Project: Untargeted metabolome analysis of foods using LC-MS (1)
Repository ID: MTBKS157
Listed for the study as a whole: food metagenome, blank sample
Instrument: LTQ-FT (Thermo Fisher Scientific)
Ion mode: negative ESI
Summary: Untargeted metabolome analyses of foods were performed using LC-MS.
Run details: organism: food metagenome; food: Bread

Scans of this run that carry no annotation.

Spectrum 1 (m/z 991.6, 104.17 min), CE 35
strong (>30%): 295.3 397.3 415.2 677.2 955.3
medium (5-30%): 379.1 557.5 659.2 675.2 693.2
weak (<5%): 277.2 406.5 917.3 946.4 954.3

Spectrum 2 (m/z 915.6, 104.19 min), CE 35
strong (>30%): 565.5 671.5 753.6 825.4 853.4 854.2 872.1 887.9 897.9
medium (5-30%): 410.6 590.0 605.5 607.8 633.4 789.4 835.6 858.3

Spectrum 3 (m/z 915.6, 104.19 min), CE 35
strong (>30%): 754.5 897.9 899.0
medium (5-30%): 588.7 591.6 592.6 666.7 753.4 772.5 796.5 800.9 811.6 812.7 816.8 824.1 827.8 837.2 843.1 848.7 852.3 855.6 857.6 872.3 880.3
weak (<5%): 560.6 654.3 844.8 853.7

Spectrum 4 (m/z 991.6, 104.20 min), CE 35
strong (>30%): 295.2 397.2 415.3 675.2 677.2 955.2
medium (5-30%): 277.1 279.4 379.1 557.5 659.1 693.3
weak (<5%): 567.0 605.7 618.4 795.5 953.3 973.3

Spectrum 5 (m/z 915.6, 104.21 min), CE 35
strong (>30%): 605.8 755.6 819.8 871.7 874.2 881.4 898.9 899.8
medium (5-30%): 463.6 563.5 583.2 634.3 687.8 690.0 714.1 728.6 737.8 747.9 781.7 812.1 813.8 824.2 844.9 852.9 857.4 861.7 872.9 901.6

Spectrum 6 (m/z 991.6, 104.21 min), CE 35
strong (>30%): 295.3 397.2 415.2 677.1 955.4
medium (5-30%): 296.3 379.2 398.2 557.4 659.1 675.2 678.3 693.3 956.4
weak (<5%): 279.2 305.1 323.1 954.6

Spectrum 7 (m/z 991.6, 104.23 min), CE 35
strong (>30%): 295.3 397.2 415.2 675.3 677.4 955.3
medium (5-30%): 279.4 379.1 659.2 676.7 693.4
weak (<5%): 277.3 305.3 361.3 521.6 557.4 591.1 760.0 954.1

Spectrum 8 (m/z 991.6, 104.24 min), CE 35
strong (>30%): 295.3 397.2 415.2 677.3 955.2
medium (5-30%): 279.3 379.2 398.3 659.2 675.2 676.7 678.1 693.3 956.3
weak (<5%): 277.3 296.4 305.1 416.2 557.4 660.3 694.3

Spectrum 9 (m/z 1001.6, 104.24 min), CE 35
strong (>30%): 311.2 669.7 817.1 845.7 964.9 982.8 984.0
medium (5-30%): 449.5 467.5 709.6 786.3 857.9 898.2 927.5

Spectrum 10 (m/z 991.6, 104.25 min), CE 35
strong (>30%): 295.3 397.1 398.2 415.2 677.3 956.3
medium (5-30%): 279.3 296.3 416.3 659.2 660.1 675.2 676.4 678.2 693.2 694.3 955.5 957.4
weak (<5%): 305.1 379.1 380.2 399.3 557.4 558.5 658.6 679.1

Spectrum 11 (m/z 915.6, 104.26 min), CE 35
strong (>30%): 577.6 773.7 814.8 831.8 856.1 860.0 863.7 871.8 874.0 899.0 900.0
medium (5-30%): 529.8 585.4 603.8 621.3 623.3 631.8 689.6 730.9 741.7 754.8 755.6 836.9 843.6 873.0 881.5 889.0 897.0

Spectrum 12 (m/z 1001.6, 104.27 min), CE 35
strong (>30%): 828.2 899.2 941.8 957.3 965.5 974.0 983.1 984.2
medium (5-30%): 379.6 391.5 489.7 624.4 763.2 775.9 930.0 939.8 966.2

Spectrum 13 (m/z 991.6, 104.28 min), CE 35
strong (>30%): 295.3 397.2 415.3 675.3 677.2 955.3
medium (5-30%): 279.3 379.2 557.5 659.3 676.6 678.2 693.3 956.3
weak (<5%): 277.4 287.1 296.3 305.1 398.3 416.3 694.2

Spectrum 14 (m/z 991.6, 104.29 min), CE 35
strong (>30%): 295.3 296.4 397.2 398.2 415.2 675.3 956.3
medium (5-30%): 379.2 416.1 659.2 660.1 676.3 677.3 678.3 693.3 694.3 955.5 957.3
weak (<5%): 279.3 305.0 380.3 399.2 558.4 661.3 679.3 695.4 954.7 957.9

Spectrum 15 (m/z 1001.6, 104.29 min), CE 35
strong (>30%): 870.1 912.0 914.8 916.1 944.8 983.9
medium (5-30%): 790.0 800.1 894.2 913.1

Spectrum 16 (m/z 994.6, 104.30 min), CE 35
strong (>30%): 295.3 397.1 415.2 677.3 955.3
medium (5-30%): 296.3 379.2 398.2 399.2 416.3 417.2 557.4 659.1 675.2 676.4 678.2 679.3 693.2 694.1 956.3 957.3 958.3
weak (<5%): 279.3 287.1 297.4 305.2 660.1 695.3

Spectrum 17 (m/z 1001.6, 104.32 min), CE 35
strong (>30%): 815.9 927.5 939.7 943.7 956.3 966.0 972.1 974.0
medium (5-30%): 940.6 983.8

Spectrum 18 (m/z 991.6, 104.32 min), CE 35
strong (>30%): 295.3 397.2 398.2 415.2 956.3
medium (5-30%): 296.3 379.2 399.2 416.3 659.2 660.2 675.3 676.2 677.2 678.2 693.2 694.4 955.3 957.4
weak (<5%): 277.1 279.2 297.3 305.1 380.1 557.5 558.6 695.4

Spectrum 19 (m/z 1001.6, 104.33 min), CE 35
strong (>30%): 369.6 459.1 822.9 830.0 874.1 930.1 940.1 942.7 972.2 984.7
medium (5-30%): 495.8 633.3 745.3 925.9 984.1

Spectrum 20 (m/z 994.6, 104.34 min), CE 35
strong (>30%): 295.2 397.2 415.2 675.2 955.3
medium (5-30%): 296.3 379.1 398.2 399.2 416.2 659.2 676.6 677.3 678.3 693.2 694.3 956.5 957.3 958.2
weak (<5%): 277.3 279.3 297.3 380.3 417.2 557.5 660.1 679.2 695.4

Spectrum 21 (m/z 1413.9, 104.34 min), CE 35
strong (>30%): 915.5

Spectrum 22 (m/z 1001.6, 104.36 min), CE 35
strong (>30%): 313.8 705.9 871.0 892.7 921.6 943.0 958.7 969.6 983.8 984.8
medium (5-30%): 740.4 745.2 791.1 913.1 941.7 957.2 966.2 985.5

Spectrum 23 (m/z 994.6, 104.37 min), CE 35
strong (>30%): 295.3 397.2 415.3 675.2 677.3 955.2
medium (5-30%): 279.2 296.3 297.3 379.3 398.2 399.2 416.2 659.2 676.5 678.3 679.3 693.3 956.6 957.5
weak (<5%): 305.2 380.2 417.3 557.5 660.1 694.3 695.3 958.4

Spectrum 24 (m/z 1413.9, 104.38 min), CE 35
strong (>30%): 457.2 955.1 1057.8 1396.1

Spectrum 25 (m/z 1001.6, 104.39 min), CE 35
strong (>30%): 297.3 435.6 469.4 747.8 869.1 891.3 901.3 924.8 958.2 985.4
medium (5-30%): 470.2 680.8 702.0 812.1 829.5 941.8 967.7 984.5

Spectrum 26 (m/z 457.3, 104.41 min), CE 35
strong (>30%): 283.4 387.5 438.4
medium (5-30%): 194.3 199.0 202.8 204.0 207.1 208.1 209.0 273.2 394.6 395.4 410.3 411.8 412.9 413.5 415.4 419.4 421.4 439.5
weak (<5%): 261.3 388.4 390.3 397.5 420.5 423.3 441.3

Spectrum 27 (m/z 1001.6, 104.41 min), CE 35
strong (>30%): 291.4 688.6 702.8 765.8 775.4 831.7 861.6 967.4
medium (5-30%): 414.9 573.5 673.3 745.6 855.6 875.8 923.8 941.1 942.3

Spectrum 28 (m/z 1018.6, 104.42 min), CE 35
strong (>30%): 983.0 999.6 1000.5
medium (5-30%): 373.6 633.5 755.2 803.5 850.2 886.8 916.0 927.0 1001.2
weak (<5%): 681.5

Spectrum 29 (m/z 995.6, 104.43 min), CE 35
strong (>30%): 295.2 296.2 397.1 398.1 399.1 415.2 677.3 678.3 956.2 957.3 958.4
medium (5-30%): 279.3 280.4 305.2 361.3 416.1 660.1 661.3 675.5 676.3 679.4 693.2 694.2 695.3 959.4
weak (<5%): 289.2 417.1 680.3

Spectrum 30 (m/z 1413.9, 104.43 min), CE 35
strong (>30%): 1264.2

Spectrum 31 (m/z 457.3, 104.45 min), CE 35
strong (>30%): 283.3
medium (5-30%): 202.9 203.9 205.0 387.5 410.4 411.7 412.4 415.4 438.5 439.4
weak (<5%): 179.0 207.1 281.1 307.2 314.4 325.2 329.2 362.3 365.6 369.4 389.3 399.2 413.4 421.4 422.4 430.4 441.5

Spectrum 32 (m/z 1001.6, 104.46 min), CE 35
strong (>30%): 931.6 967.5 985.3
medium (5-30%): 282.3 339.5 355.7 519.6 561.3 662.2 858.2 873.6 879.1 903.6 922.9 929.8 944.1 959.5 970.1 986.1

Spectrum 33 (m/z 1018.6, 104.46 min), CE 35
strong (>30%): 843.8 901.4 958.3 999.8 1001.2
medium (5-30%): 591.4 607.3 620.9 692.1 848.0 888.7 908.9 982.1

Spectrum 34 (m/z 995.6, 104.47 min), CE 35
strong (>30%): 295.3 296.3 397.2 398.1 415.3 676.2 678.2 956.2
medium (5-30%): 297.4 379.1 380.2 399.1 416.2 417.3 659.2 660.2 661.2 675.2 677.2 679.3 694.4 695.4 957.3 958.4
weak (<5%): 400.2 557.4 680.2 693.2

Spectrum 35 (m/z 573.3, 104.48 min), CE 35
strong (>30%): 513.4 519.4
weak (<5%): 283.4 495.3 554.5 555.5

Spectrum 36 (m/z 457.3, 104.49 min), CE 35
strong (>30%): 283.4
medium (5-30%): 181.0 202.8 387.4 389.6 395.3 410.4 411.6 413.4 415.3 416.5 421.2 438.7 439.4 451.0
weak (<5%): 219.1 233.0 243.8 255.3 286.7 340.5 365.4 369.1 377.3 379.6 399.3 419.3 425.4

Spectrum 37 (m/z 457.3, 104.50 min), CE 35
strong (>30%): 283.3 387.3
medium (5-30%): 204.3 205.0 207.1 284.3 365.4 371.4 388.4 389.5 397.3 413.6 414.3 415.4 439.6
weak (<5%): 191.2 198.1 214.1 245.0 287.5 318.4 332.3 390.2 395.1 403.2 421.3 429.3 441.6

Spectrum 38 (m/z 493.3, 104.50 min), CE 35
strong (>30%): 455.2 457.2 475.4 476.4
medium (5-30%): 162.9 413.5 449.3 456.2 458.2 477.4 478.0
weak (<5%): 166.8 238.9 319.4 423.6 424.6 431.6 465.5 493.2

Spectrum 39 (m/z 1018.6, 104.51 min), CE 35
strong (>30%): 559.5 820.8 828.2 955.3 957.8 975.3 1001.1
medium (5-30%): 407.1 688.3 845.5 927.7 932.2 956.4

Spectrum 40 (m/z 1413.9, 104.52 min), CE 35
strong (>30%): 415.3 1157.8 1355.0

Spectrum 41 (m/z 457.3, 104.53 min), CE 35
strong (>30%): 283.3
medium (5-30%): 204.9 255.0 284.2 385.6 387.3 388.4 415.4 416.5 440.5
weak (<5%): 173.1 189.3 191.0 227.2 279.4 309.3 321.5 331.1 356.5 365.5 369.6 389.5 390.5 397.1 398.7 411.4 439.2

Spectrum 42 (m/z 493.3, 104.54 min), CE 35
strong (>30%): 455.2 456.6 457.2 475.3
medium (5-30%): 449.4 458.3 476.4 477.3 478.5
weak (<5%): 163.0 239.9 271.2 293.1 431.7 433.5

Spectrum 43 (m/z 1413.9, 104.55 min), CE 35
strong (>30%): 955.4
medium (5-30%): 397.0 415.2 457.0 675.4
weak (<5%): 659.5 677.3 871.8 1001.4 1242.0 1363.9

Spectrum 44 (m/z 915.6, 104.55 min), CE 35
strong (>30%): 753.5 897.9
medium (5-30%): 415.4 444.7 591.8 631.4 681.9 827.8 843.9 871.4 872.0 896.8
weak (<5%): 604.1 680.8

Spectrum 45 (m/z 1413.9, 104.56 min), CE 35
strong (>30%): 1347.0

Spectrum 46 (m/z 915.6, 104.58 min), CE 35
strong (>30%): 547.5 753.5 754.3 853.8
medium (5-30%): 605.4 615.3 654.4 787.9 835.7 897.9

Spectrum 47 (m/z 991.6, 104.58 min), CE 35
strong (>30%): 295.2 397.2 415.2 675.2 677.4 955.2
medium (5-30%): 279.4 379.2 659.1 693.3 955.8
weak (<5%): 303.9 483.1 774.1 944.0 973.9

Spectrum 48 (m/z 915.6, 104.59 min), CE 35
strong (>30%): 753.7 839.8 897.9 899.0
medium (5-30%): 303.3 343.5 352.5 410.2 523.7 620.4 634.1 636.4 654.6 754.8 756.5 778.7 787.0 822.7 836.4 854.1 858.0 866.7
weak (<5%): 801.4

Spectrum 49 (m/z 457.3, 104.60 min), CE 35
strong (>30%): 283.3
medium (5-30%): 387.5 415.3 457.4
weak (<5%): 202.9 230.1 257.5 356.3 365.2 413.4 414.3 416.5 421.2 439.7 443.3

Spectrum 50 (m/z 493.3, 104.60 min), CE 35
strong (>30%): 455.3 457.3 475.4
medium (5-30%): 163.0 449.3 456.3 458.2 476.3 477.5 478.4
weak (<5%): 197.1 209.0 237.2 267.2 322.0 325.1 351.2 392.8 429.7 433.3 448.3 459.4 464.3

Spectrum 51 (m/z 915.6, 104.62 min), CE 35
strong (>30%): 753.6 853.7 897.7
medium (5-30%): 339.4 606.8 633.6 817.9 835.7 855.9 871.2 872.0 888.1
